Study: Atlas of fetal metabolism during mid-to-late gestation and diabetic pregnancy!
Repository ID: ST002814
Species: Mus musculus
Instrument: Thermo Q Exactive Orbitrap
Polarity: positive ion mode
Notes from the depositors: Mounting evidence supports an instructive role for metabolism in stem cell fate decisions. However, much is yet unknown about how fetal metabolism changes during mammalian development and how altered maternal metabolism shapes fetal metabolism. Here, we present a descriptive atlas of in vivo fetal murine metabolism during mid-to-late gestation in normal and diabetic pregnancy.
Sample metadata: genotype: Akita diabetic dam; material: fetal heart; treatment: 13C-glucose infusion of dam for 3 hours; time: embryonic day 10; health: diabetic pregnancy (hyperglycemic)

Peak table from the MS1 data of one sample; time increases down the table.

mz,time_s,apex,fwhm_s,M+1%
202.0697,419,9.7e4,29,-
220.0644,419,9.4e4,16,-
235.1011,419,8.9e4,16,-
135.0670,419,8.6e4,26,-
330.1398,419,8.5e4,32,-
237.1080,419,8.4e4,19,-
276.1920,419,8.0e4,19,-
360.1505,419,7.7e4,12,-
176.0923,419,7.6e4,32,-
401.2152,419,5.3e4,26,-
216.0871,419,5.3e4,26,-
261.1386,419,5.3e4,16,-
404.1030,419,5.0e4,12,-
236.1046,419,4.8e4,19,-
218.1027,419,4.5e4,22,-
240.1086,419,4.2e4,19,-
193.0826,419,3.9e4,23,-
244.1185,419,3.9e4,51,-
168.0694,419,3.2e4,128,-
392.1127,419,3.0e4,16,-
156.9845,419,2.8e4,19,-
244.1913,419,2.3e4,48,-
174.0767,419,2.1e4,13,-
329.0059,419,2.0e4,45,-
714.0312,419,1.9e4,19,-
304.1007,422,2.5e5,16,28
120.0307,422,2.4e5,16,-
219.0271,422,2.2e5,19,-
440.0620,422,1.9e5,12,-
229.1188,422,1.9e5,61,-
212.0144,422,1.9e5,32,-
219.0481,422,1.7e5,16,-
193.0953,422,1.5e5,23,-
206.0633,422,1.4e5,22,-
212.1758,422,1.3e5,26,-
212.1295,422,1.2e5,26,-
247.1406,422,1.0e5,19,-
307.0268,422,9.2e4,32,-
310.1212,422,8.2e4,12,-
212.0553,422,7.9e4,26,-
346.1072,422,6.2e4,38,-
141.0298,422,5.0e4,13,-
161.0925,422,5.0e4,26,-
245.1138,422,4.9e4,57,-
225.0471,422,4.9e4,22,-
279.0480,422,4.9e4,13,-
250.0997,422,4.7e4,16,-
362.1024,422,4.7e4,19,-
383.1164,422,4.5e4,16,-
209.0693,422,4.4e4,29,-
249.0376,422,4.0e4,16,-
208.0700,422,3.9e4,19,-
274.1878,422,3.6e4,19,-
188.1287,422,3.4e4,74,-
278.0194,422,3.4e4,12,-
294.1186,422,3.3e4,19,-
141.9996,422,3.2e4,16,-
245.1503,422,2.8e4,16,-
260.1723,422,2.5e4,19,-
170.1180,422,2.1e4,32,-
250.0516,425,2.0e5,19,-
361.0879,425,1.7e5,25,-
315.1590,425,1.6e5,16,-
174.0878,425,1.4e5,23,-
244.0799,425,1.3e5,22,-
312.1170,425,9.2e4,19,-
332.0913,425,7.8e4,38,-
338.1828,425,6.5e4,19,-
245.0751,425,5.9e4,13,-
735.2356,425,5.6e4,13,-
335.0954,425,4.1e4,16,-
504.3245,425,3.3e4,32,-
205.1077,425,3.1e4,38,-
219.0981,425,3.0e4,32,-
389.1365,425,3.0e4,13,-
182.0453,425,2.7e4,13,-
197.1767,425,2.7e4,13,-
179.0642,425,2.4e4,54,-
258.1507,428,2.3e5,16,-
92.0606,428,1.2e5,28,-
405.0695,428,1.1e5,16,-
219.1345,428,1.0e5,19,-
378.0816,428,8.5e4,19,-
502.1462,428,5.6e4,13,-
445.1643,428,4.6e4,16,-
375.1993,428,4.5e4,16,-
120.0475,428,4.0e4,19,-
203.1396,428,3.9e4,13,-
259.1083,432,2.3e5,22,-
284.1069,432,2.3e5,22,-
296.0665,432,1.9e5,16,-
124.9995,432,1.4e5,22,-
469.1989,432,9.9e4,13,-
184.0737,432,9.7e4,34,-
314.1469,432,7.9e4,70,-
515.2136,432,7.3e4,13,-
283.1105,432,6.1e4,22,-
71.0731,432,4.1e4,19,-
452.1799,432,3.9e4,22,-
258.1668,435,2.0e5,22,-
